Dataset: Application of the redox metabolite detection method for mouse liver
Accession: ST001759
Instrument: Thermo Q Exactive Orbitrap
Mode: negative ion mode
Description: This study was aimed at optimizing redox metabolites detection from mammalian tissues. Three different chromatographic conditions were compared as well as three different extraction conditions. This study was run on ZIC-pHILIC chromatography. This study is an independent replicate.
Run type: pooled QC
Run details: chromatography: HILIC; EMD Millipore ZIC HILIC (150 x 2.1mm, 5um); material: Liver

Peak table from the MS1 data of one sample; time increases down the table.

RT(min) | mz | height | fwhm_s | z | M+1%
0.61 | 151.051 | 2.1e4 | 69 | - | -
0.61 | 94.030 | 1.7e4 | 6 | - | -
0.61 | 126.056 | 1.6e4 | 17 | - | -
0.61 | 141.067 | 1.5e4 | 6 | - | -
0.61 | 113.036 | 1.5e4 | 15 | - | -
0.63 | 334.896 | 2.9e4 | 5 | - | -
0.63 | 108.046 | 1.9e4 | 17 | - | -
0.63 | 125.036 | 1.8e4 | 11 | - | -
0.63 | 372.067 | 1.5e4 | 11 | - | -
0.66 | 213.016 | 2.9e4 | 24 | - | -
0.66 | 221.118 | 1.8e4 | 12 | - | -
0.66 | 130.051 | 1.7e4 | 8 | - | -
0.66 | 94.978 | 1.6e4 | 8 | - | -
0.68 | 84.991 | 1.9e4 | 8 | - | -
0.68 | 164.955 | 1.8e4 | 26 | - | -
0.68 | 167.058 | 1.7e4 | 15 | - | -
0.68 | 138.031 | 1.7e4 | 6 | - | -
0.68 | 181.087 | 1.5e4 | 21 | - | -
0.71 | 93.019 | 4.3e4 | 39 | - | -
0.71 | 394.965 | 3.8e4 | 5 | - | -
0.71 | 96.985 | 2.9e4 | 77 | - | -
0.73 | 313.079 | 1.5e4 | 8 | - | -
0.76 | 207.945 | 2.5e4 | 36 | - | -
0.76 | 94.030 | 2.3e4 | 15 | - | -
0.76 | 116.072 | 2.0e4 | 21 | - | -
0.76 | 107.934 | 1.5e4 | 11 | - | -
0.78 | 162.961 | 7.1e4 | 29 | - | -
0.78 | 142.051 | 2.3e4 | 35 | - | -
0.81 | 149.061 | 2.8e4 | 59 | - | -
0.81 | 139.077 | 2.3e4 | 24 | - | -
0.81 | 72.970 | 1.6e4 | 8 | - | -
0.81 | 185.964 | 1.5e4 | 14 | - | -
0.81 | 289.891 | 1.5e4 | 8 | - | -
0.83 | 130.051 | 2.6e4 | 11 | - | -
0.83 | 101.981 | 2.6e4 | 63 | - | -
0.83 | 162.958 | 2.5e4 | 6 | - | -
0.83 | 88.988 | 2.1e4 | 6 | - | -
0.83 | 114.056 | 1.5e4 | 6 | - | -
0.83 | 99.020 | 1.5e4 | 6 | - | -
0.86 | 83.014 | 2.0e4 | 39 | - | -
0.86 | 251.165 | 1.8e4 | 5 | - | -
0.86 | 236.078 | 1.8e4 | 7 | - | -
0.86 | 273.917 | 1.7e4 | 14 | - | -
0.86 | 358.881 | 1.5e4 | 6 | - | -
0.86 | 251.096 | 1.5e4 | 15 | - | -
0.89 | 156.943 | 3.6e4 | 15 | - | -
0.89 | 223.077 | 1.7e4 | 15 | - | -
0.89 | 368.362 | 1.6e4 | 15 | - | -
0.89 | 221.118 | 1.6e4 | 14 | - | -
0.89 | 353.216 | 1.5e4 | 8 | - | -
0.91 | 125.061 | 2.3e4 | 50 | - | -
0.91 | 165.997 | 2.1e4 | 53 | - | -
0.91 | 123.045 | 1.8e4 | 32 | - | -
0.94 | 114.936 | 5.6e4 | 33 | - | -
0.94 | 213.015 | 2.4e4 | 71 | - | -
0.94 | 372.067 | 1.6e4 | 9 | - | -
0.96 | 143.035 | 2.6e4 | 21 | - | -
0.96 | 136.052 | 1.9e4 | 26 | - | -
0.96 | 179.056 | 1.8e4 | 12 | - | -
0.96 | 166.015 | 1.7e4 | 18 | - | -
0.96 | 192.103 | 1.7e4 | 6 | - | -
0.96 | 355.188 | 1.7e4 | 3 | - | -
0.96 | 113.036 | 1.6e4 | 14 | - | -
0.96 | 277.218 | 1.6e4 | 8 | - | -
0.99 | 107.934 | 1.9e4 | 6 | - | -
0.99 | 275.169 | 1.9e4 | 17 | - | -
0.99 | 166.066 | 1.8e4 | 6 | - | -
0.99 | 295.228 | 1.7e4 | 21 | - | -
0.99 | 299.914 | 1.5e4 | 6 | - | -
1.01 | 105.056 | 2.7e4 | 101 | - | -
1.01 | 426.860 | 2.1e4 | 9 | - | -
1.01 | 224.931 | 1.7e4 | 9 | - | -
1.01 | 167.108 | 1.6e4 | 6 | - | -
1.01 | 130.095 | 1.6e4 | 26 | - | -
1.01 | 262.907 | 1.5e4 | 5 | - | -
1.04 | 153.997 | 6.7e4 | 8 | - | -
1.04 | 220.147 | 3.9e4 | 20 | - | -
1.04 | 337.206 | 3.8e4 | 4 | - | -
1.04 | 131.036 | 3.2e4 | 9 | - | -
1.04 | 197.958 | 2.4e4 | 35 | - | -
1.04 | 232.925 | 2.4e4 | 5 | - | -
1.04 | 144.976 | 2.4e4 | 15 | - | -
1.04 | 252.073 | 2.1e4 | 18 | - | -
1.04 | 242.176 | 2.0e4 | 8 | - | -
1.04 | 167.058 | 1.9e4 | 21 | - | -
1.04 | 315.058 | 1.9e4 | 10 | - | -
1.04 | 253.145 | 1.8e4 | 6 | - | -
1.04 | 134.036 | 1.8e4 | 12 | - | -
1.04 | 251.202 | 1.7e4 | 5 | - | -
1.04 | 130.051 | 1.7e4 | 20 | - | -
1.04 | 194.940 | 1.6e4 | 14 | - | -
1.04 | 114.056 | 1.6e4 | 6 | - | -
1.04 | 206.163 | 1.5e4 | 12 | - | -
1.04 | 522.322 | 1.5e4 | 6 | - | -
1.06 | 156.943 | 3.0e4 | 5 | - | -
1.06 | 154.015 | 2.7e4 | 9 | - | -
1.06 | 125.024 | 2.6e4 | 20 | - | -
1.06 | 343.899 | 2.1e4 | 12 | - | -
1.06 | 195.906 | 2.0e4 | 6 | - | -
1.06 | 106.041 | 1.6e4 | 8 | - | -
1.09 | 162.093 | 2.4e4 | 18 | - | -
1.09 | 163.040 | 2.0e4 | 9 | - | -
1.09 | 186.115 | 1.7e4 | 15 | - | -
1.09 | 273.917 | 1.6e4 | 10 | - | -
1.09 | 130.993 | 1.5e4 | 6 | - | -
1.11 | 341.206 | 1.6e4 | 7 | - | -
1.11 | 125.097 | 2.6e4 | 86 | - | -
1.11 | 115.004 | 2.5e4 | 39 | - | -
1.11 | 211.145 | 1.9e4 | 11 | - | -
1.11 | 164.955 | 1.8e4 | 17 | - | -
1.11 | 97.029 | 1.7e4 | 17 | - | -
1.11 | 212.075 | 1.6e4 | 12 | - | -
1.14 | 319.900 | 1.8e4 | 9 | - | -
1.16 | 222.915 | 2.8e4 | 11 | - | -
1.16 | 213.150 | 2.0e4 | 53 | - | -
1.19 | 199.134 | 2.7e4 | 35 | - | -
1.19 | 192.103 | 2.4e4 | 11 | - | -
1.19 | 153.992 | 2.1e4 | 38 | - | -
1.19 | 312.915 | 2.0e4 | 9 | - | -
1.19 | 303.233 | 1.8e4 | 6 | - | -
1.19 | 221.155 | 1.8e4 | 6 | - | -
1.19 | 108.021 | 1.8e4 | 8 | - | -
1.19 | 235.134 | 1.7e4 | 12 | - | -
1.19 | 219.940 | 1.7e4 | 20 | - | -
1.19 | 251.202 | 1.7e4 | 9 | - | -
1.19 | 221.118 | 1.6e4 | 9 | - | -
1.19 | 156.952 | 1.6e4 | 11 | - | -
1.19 | 72.970 | 1.5e4 | 9 | - | -
1.21 | 126.093 | 2.1e4 | 6 | - | -
1.21 | 206.047 | 1.9e4 | 9 | - | -
1.21 | 163.040 | 1.5e4 | 8 | - | -
1.24 | 143.035 | 2.6e4 | 24 | - | -
1.24 | 109.942 | 2.2e4 | 11 | - | -
1.24 | 88.988 | 1.5e4 | 6 | - | -
1.26 | 156.943 | 2.9e4 | 6 | - | -
1.26 | 282.911 | 2.3e4 | 24 | - | -
1.26 | 157.051 | 2.1e4 | 71 | - | -
1.26 | 197.097 | 1.5e4 | 6 | - | -
1.26 | 127.051 | 1.5e4 | 8 | - | -
1.29 | 162.960 | 7.5e4 | 15 | - | -
1.29 | 86.025 | 2.2e4 | 17 | - | -
1.29 | 350.871 | 1.7e4 | 31 | - | -
1.29 | 699.482 | 1.6e4 | 9 | - | -
1.29 | 166.015 | 1.6e4 | 17 | - | -
1.31 | 164.955 | 2.1e4 | 6 | - | -
1.31 | 166.958 | 1.8e4 | 20 | - | -
1.31 | 201.077 | 1.6e4 | 6 | - | -
1.31 | 194.989 | 1.6e4 | 11 | - | -
1.31 | 235.134 | 1.5e4 | 12 | - | -
1.31 | 522.323 | 1.5e4 | 5 | - | -
1.34 | 154.943 | 3.3e4 | 71 | - | -
1.34 | 221.182 | 3.1e4 | 18 | - | -
1.34 | 253.145 | 2.1e4 | 9 | - | -
1.34 | 88.988 | 1.9e4 | 12 | - | -
1.34 | 112.004 | 1.7e4 | 14 | - | -
1.36 | 93.019 | 4.0e4 | 24 | - | -
1.36 | 179.056 | 2.5e4 | 30 | - | -
1.36 | 153.031 | 2.1e4 | 15 | - | -
1.36 | 297.917 | 1.9e4 | 27 | - | -
1.36 | 166.051 | 1.6e4 | 21 | - | -
1.36 | 313.910 | 1.5e4 | 24 | - | -
1.39 | 131.035 | 3.3e4 | 24 | - | -
1.39 | 80.012 | 2.3e4 | 24 | - | -
1.39 | 107.934 | 1.9e4 | 20 | - | -
1.39 | 376.862 | 1.6e4 | 6 | - | -
1.39 | 113.036 | 1.5e4 | 6 | - | -
1.39 | 206.163 | 1.5e4 | 17 | - | -
1.41 | 116.960 | 6.4e4 | 202 | - | -
1.41 | 156.943 | 2.9e4 | 9 | - | -
1.41 | 136.974 | 2.4e4 | 86 | - | -
1.41 | 297.280 | 2.1e4 | 8 | - | -
1.41 | 236.979 | 2.1e4 | 5 | - | -
1.41 | 257.925 | 1.9e4 | 16 | - | -
1.41 | 400.869 | 1.9e4 | 9 | - | -
1.41 | 321.896 | 1.9e4 | 8 | - | -
1.41 | 94.030 | 1.8e4 | 29 | - | -
1.41 | 125.036 | 1.7e4 | 23 | - | -
1.41 | 183.139 | 1.5e4 | 6 | - | -
1.44 | 319.899 | 2.5e4 | 11 | - | -
1.44 | 293.143 | 1.8e4 | 14 | - | -
1.44 | 126.092 | 1.6e4 | 20 | - | -
1.44 | 291.160 | 1.5e4 | 17 | - | -
1.44 | 215.092 | 1.5e4 | 6 | - | -
1.46 | 233.191 | 2.0e4 | 18 | - | -
1.46 | 131.036 | 3.4e4 | 26 | - | -
1.46 | 310.878 | 3.1e4 | 29 | - | -
1.46 | 212.075 | 1.8e4 | 14 | - | -
1.46 | 134.025 | 1.7e4 | 8 | - | -
1.46 | 197.097 | 1.5e4 | 20 | - | -
1.46 | 181.087 | 1.5e4 | 9 | - | -
1.48 | 272.883 | 1.6e4 | 4 | - | -
1.49 | 162.961 | 7.0e4 | 18 | - | -
1.49 | 394.965 | 4.6e4 | 5 | - | -
1.49 | 294.904 | 4.2e4 | 48 | - | -
1.49 | 117.929 | 2.3e4 | 8 | - | -
1.49 | 194.940 | 2.1e4 | 17 | - | -
1.49 | 114.056 | 1.6e4 | 14 | - | -
1.49 | 236.078 | 1.5e4 | 8 | - | -
1.51 | 126.020 | 1.6e4 | 23 | - | -
1.51 | 172.106 | 1.5e4 | 8 | - | -
1.54 | 167.038 | 2.5e4 | 15 | - | -
1.54 | 86.025 | 2.3e4 | 17 | - | -
1.54 | 116.072 | 2.0e4 | 24 | - | -
1.54 | 179.071 | 1.8e4 | 9 | - | -
1.54 | 206.047 | 1.5e4 | 14 | - | -
1.56 | 88.040 | 4.7e4 | 129 | - | -
1.56 | 187.061 | 2.1e4 | 53 | - | -
1.56 | 114.020 | 1.9e4 | 9 | - | -
1.56 | 173.118 | 1.9e4 | 15 | - | -
1.56 | 130.087 | 1.8e4 | 12 | - | -
1.56 | 166.044 | 1.8e4 | 26 | - | -
1.59 | 156.943 | 2.2e4 | 11 | - | -
1.59 | 181.087 | 1.6e4 | 8 | - | -
1.61 | 153.992 | 2.3e4 | 8 | - | -
1.61 | 295.228 | 2.0e4 | 5 | - | -
1.61 | 170.082 | 2.0e4 | 27 | - | -
1.61 | 94.977 | 1.9e4 | 14 | - | -
1.61 | 197.082 | 1.7e4 | 8 | - | -
1.61 | 306.216 | 1.7e4 | 8 | - | -
1.61 | 156.952 | 1.6e4 | 6 | - | -
1.61 | 113.097 | 1.6e4 | 21 | - | -
1.61 | 234.150 | 1.5e4 | 9 | - | -
1.64 | 197.155 | 1.9e4 | 6 | - | -
1.66 | 166.023 | 2.3e4 | 14 | - | -
1.66 | 221.155 | 1.9e4 | 5 | - | -
1.66 | 162.093 | 1.9e4 | 6 | - | -
1.69 | 136.949 | 2.4e4 | 14 | - | -
1.69 | 156.943 | 2.3e4 | 8 | - | -
1.69 | 145.087 | 1.7e4 | 48 | - | -
1.69 | 80.012 | 1.7e4 | 6 | - | -
1.69 | 123.020 | 1.6e4 | 12 | - | -
1.69 | 353.343 | 1.5e4 | 11 | - | -
1.72 | 163.040 | 1.9e4 | 9 | - | -
1.72 | 206.163 | 1.6e4 | 11 | - | -
1.72 | 166.015 | 1.5e4 | 21 | - | -
1.72 | 167.108 | 1.5e4 | 9 | - | -
1.74 | 771.523 | 3.9e4 | 6 | - | -
1.74 | 466.308 | 2.5e4 | 9 | - | -
1.74 | 461.249 | 1.7e4 | 6 | - | -
1.74 | 405.263 | 1.6e4 | 8 | - | -
1.74 | 144.976 | 1.6e4 | 6 | - | -
1.74 | 464.991 | 1.5e4 | 23 | - | -
1.76 | 416.762 | 2.8e4 | 9 | - | -
1.77 | 865.509 | 9.4e4 | 9 | 1 | 50
1.77 | 819.522 | 8.5e4 | 8 | 1 | 37
1.77 | 883.539 | 7.0e4 | 9 | 1 | 50
1.77 | 782.503 | 6.3e4 | 9 | 1 | 51
1.77 | 745.507 | 6.2e4 | 8 | 1 | 48
1.77 | 817.507 | 5.9e4 | 8 | - | -
1.77 | 773.539 | 5.5e4 | 9 | - | -
1.77 | 459.294 | 3.7e4 | 8 | 1 | 46
1.77 | 321.211 | 2.8e4 | 12 | - | -
1.77 | 402.746 | 2.1e4 | 6 | - | -
1.77 | 795.520 | 2.0e4 | 6 | - | -
1.77 | 793.507 | 1.5e4 | 6 | - | -
1.78 | 465.305 | 6.9e4 | 9 | - | -
1.78 | 404.761 | 4.0e4 | 7 | - | -
1.79 | 806.503 | 8.2e4 | 9 | 1 | 55
1.79 | 833.522 | 5.7e4 | 8 | - | -
1.79 | 421.227 | 2.5e4 | 24 | - | -
1.79 | 236.096 | 2.4e4 | 6 | - | -
1.79 | 83.014 | 1.9e4 | 30 | - | -
1.79 | 130.993 | 1.7e4 | 12 | - | -
1.81 | 381.232 | 1.7e4 | 12 | - | -
1.82 | 788.526 | 8.2e4 | 10 | 1 | 60
1.82 | 736.496 | 6.4e4 | 12 | 1 | 46
1.82 | 162.958 | 4.6e4 | 39 | - | -
1.82 | 627.502 | 4.3e4 | 11 | 1 | 50
1.82 | 760.497 | 3.8e4 | 9 | 1 | 48
1.82 | 240.059 | 2.9e4 | 9 | - | -
1.82 | 397.227 | 2.7e4 | 16 | - | -
1.82 | 826.492 | 1.7e4 | 6 | - | -
1.82 | 255.246 | 1.5e4 | 3 | - | -
1.83 | 329.249 | 2.1e4 | 7 | - | -
1.84 | 309.280 | 5.2e4 | 19 | - | -
1.84 | 756.560 | 4.1e4 | 22 | - | -
1.84 | 298.157 | 2.9e4 | 14 | - | -
1.84 | 197.155 | 2.7e4 | 21 | - | -
1.84 | 267.144 | 2.6e4 | 17 | - | -
1.84 | 780.559 | 2.6e4 | 10 | - | -
1.84 | 163.077 | 2.0e4 | 23 | - | -
1.84 | 225.025 | 1.9e4 | 6 | - | -
1.84 | 566.348 | 1.9e4 | 16 | - | -
1.84 | 280.207 | 1.9e4 | 6 | - | -
1.84 | 518.289 | 1.8e4 | 12 | - | -
1.84 | 166.044 | 1.7e4 | 6 | - | -
1.84 | 560.337 | 1.6e4 | 4 | - | -
1.84 | 236.174 | 1.6e4 | 15 | - | -
1.86 | 671.468 | 7.0e4 | 15 | - | -
1.86 | 301.217 | 3.3e4 | 9 | - | -
1.86 | 305.249 | 2.7e4 | 13 | - | -
1.87 | 327.233 | 9.3e4 | 11 | - | -
1.87 | 714.512 | 8.6e4 | 18 | 1 | 45
1.87 | 788.552 | 7.7e4 | 15 | - | -
1.87 | 864.546 | 7.0e4 | 10 | - | -
1.87 | 266.151 | 6.3e4 | 27 | - | -
1.87 | 836.549 | 4.3e4 | 16 | - | -
1.87 | 695.469 | 3.6e4 | 13 | 1 | 54
1.87 | 96.287 | 3.1e4 | 12 | - | -
1.87 | 232.925 | 2.8e4 | 6 | - | -
1.87 | 141.056 | 2.4e4 | 69 | - | -
1.87 | 832.576 | 2.3e4 | 12 | - | -
1.87 | 93.619 | 2.3e4 | 21 | - | -
1.87 | 162.093 | 2.3e4 | 12 | - | -
1.87 | 902.544 | 1.9e4 | 9 | - | -
1.87 | 142.051 | 1.8e4 | 13 | - | -
1.87 | 136.052 | 1.7e4 | 7 | - | -
1.87 | 830.559 | 1.6e4 | 7 | - | -
1.87 | 293.212 | 1.5e4 | 4 | - | -
1.88 | 303.233 | 9.7e4 | 12 | 1 | 24
1.88 | 283.256 | 3.3e4 | 36 | - | -
1.88 | 536.505 | 1.9e4 | 7 | - | -
1.88 | 313.239 | 1.5e4 | 7 | - | -
1.89 | 313.079 | 8.5e4 | 14 | - | -
1.89 | 895.595 | 6.8e4 | 16 | 1 | 40
1.89 | 794.560 | 6.3e4 | 25 | - | -
1.89 | 872.605 | 5.7e4 | 21 | 1 | 41
1.89 | 277.217 | 5.3e4 | 12 | 1 | 19
1.89 | 812.547 | 5.0e4 | 15 | 1 | 57
1.89 | 90.952 | 5.0e4 | 21 | - | -
1.89 | 93.019 | 4.4e4 | 26 | - | -
1.89 | 220.147 | 4.1e4 | 7 | - | -
1.89 | 307.264 | 4.0e4 | 12 | - | -
1.89 | 298.047 | 3.9e4 | 15 | - | -
1.89 | 673.485 | 3.7e4 | 15 | 1 | 40
1.89 | 328.237 | 3.7e4 | 8 | - | -
1.89 | 703.459 | 3.0e4 | 9 | - | -
1.89 | 93.621 | 2.9e4 | 15 | - | -
1.89 | 719.469 | 2.8e4 | 12 | - | -
1.89 | 91.065 | 2.7e4 | 16 | - | -
1.89 | 242.013 | 2.5e4 | 7 | - | -
1.89 | 255.247 | 2.2e4 | 10 | - | -
1.89 | 435.958 | 2.1e4 | 7 | - | -
1.89 | 730.481 | 2.0e4 | 7 | - | -
1.89 | 315.075 | 1.8e4 | 6 | - | -
1.89 | 381.375 | 1.8e4 | 6 | - | -
1.89 | 336.327 | 1.6e4 | 8 | - | -
1.89 | 410.976 | 1.5e4 | 9 | - | -
1.89 | 96.398 | 1.5e4 | 9 | - | -
1.89 | 431.031 | 1.5e4 | 16 | - | -
1.91 | 697.485 | 7.1e4 | 13 | 1 | 67
1.91 | 672.471 | 3.0e4 | 14 | - | -
1.92 | 257.240 | 5.5e4 | 20 | - | -
1.92 | 890.560 | 3.7e4 | 10 | 1 | 71
1.92 | 297.244 | 3.3e4 | 31 | - | -
1.92 | 182.010 | 3.2e4 | 33 | - | -
1.92 | 238.128 | 3.2e4 | 28 | - | -
1.92 | 350.976 | 3.0e4 | 7 | - | -
1.92 | 96.286 | 2.5e4 | 13 | - | -
1.92 | 865.549 | 2.3e4 | 12 | - | -
1.92 | 140.035 | 2.0e4 | 36 | - | -
1.92 | 271.228 | 2.0e4 | 9 | - | -
1.92 | 347.035 | 1.9e4 | 8 | - | -
1.92 | 447.135 | 1.7e4 | 4 | - | -
1.92 | 447.065 | 1.7e4 | 11 | - | -
1.92 | 242.176 | 1.6e4 | 4 | - | -
1.94 | 223.134 | 3.6e4 | 3 | - | -
1.94 | 265.157 | 3.3e4 | 6 | - | -
1.94 | 318.998 | 3.3e4 | 9 | - | -
1.94 | 333.014 | 3.2e4 | 9 | - | -
1.94 | 795.563 | 2.5e4 | 18 | - | -
1.94 | 524.299 | 2.4e4 | 8 | - | -
1.94 | 314.078 | 2.4e4 | 5 | - | -
1.94 | 721.484 | 2.2e4 | 10 | - | -
1.94 | 227.997 | 2.1e4 | 5 | - | -
1.94 | 255.219 | 2.0e4 | 7 | - | -
1.94 | 419.257 | 1.7e4 | 9 | - | -
1.94 | 620.359 | 1.7e4 | 4 | - | -
1.94 | 275.169 | 1.7e4 | 4 | - | -
1.94 | 544.268 | 1.7e4 | 6 | - | -
1.94 | 166.023 | 1.7e4 | 13 | - | -
1.96 | 295.228 | 2.2e4 | 9 | - | -
1.96 | 248.080 | 1.7e4 | 7 | - | -
1.96 | 311.223 | 1.5e4 | 9 | - | -
1.97 | 848.603 | 6.2e4 | 25 | - | -
1.97 | 373.260 | 4.0e4 | 7 | - | -
1.97 | 437.241 | 3.8e4 | 12 | - | -
1.97 | 131.036 | 3.7e4 | 9 | - | -
1.97 | 353.201 | 3.7e4 | 24 | - | -
1.97 | 377.071 | 3.3e4 | 9 | - | -
1.97 | 373.046 | 3.1e4 | 10 | - | -
1.97 | 241.057 | 2.3e4 | 19 | - | -
1.97 | 253.145 | 2.1e4 | 10 | - | -
1.97 | 149.061 | 1.9e4 | 13 | - | -
1.97 | 309.207 | 1.9e4 | 4 | - | -
1.97 | 321.174 | 1.7e4 | 15 | - | -
1.97 | 306.985 | 1.7e4 | 10 | - | -
1.97 | 178.095 | 1.7e4 | 6 | - | -
1.98 | 620.295 | 3.4e4 | 12 | 1 | 40
1.98 | 274.003 | 2.3e4 | 6 | - | -
1.98 | 394.966 | 2.3e4 | 5 | - | -
1.99 | 763.566 | 6.8e4 | 21 | 1 | 52
1.99 | 385.224 | 4.1e4 | 11 | - | -
1.99 | 600.325 | 4.0e4 | 12 | 1 | 13
1.99 | 269.212 | 3.1e4 | 10 | - | -
1.99 | 292.192 | 2.5e4 | 8 | - | -
1.99 | 269.140 | 2.2e4 | 14 | - | -
1.99 | 525.282 | 1.7e4 | 11 | - | -
2.01 | 496.273 | 2.2e4 | 8 | - | -
2.02 | 699.500 | 4.0e4 | 10 | - | -
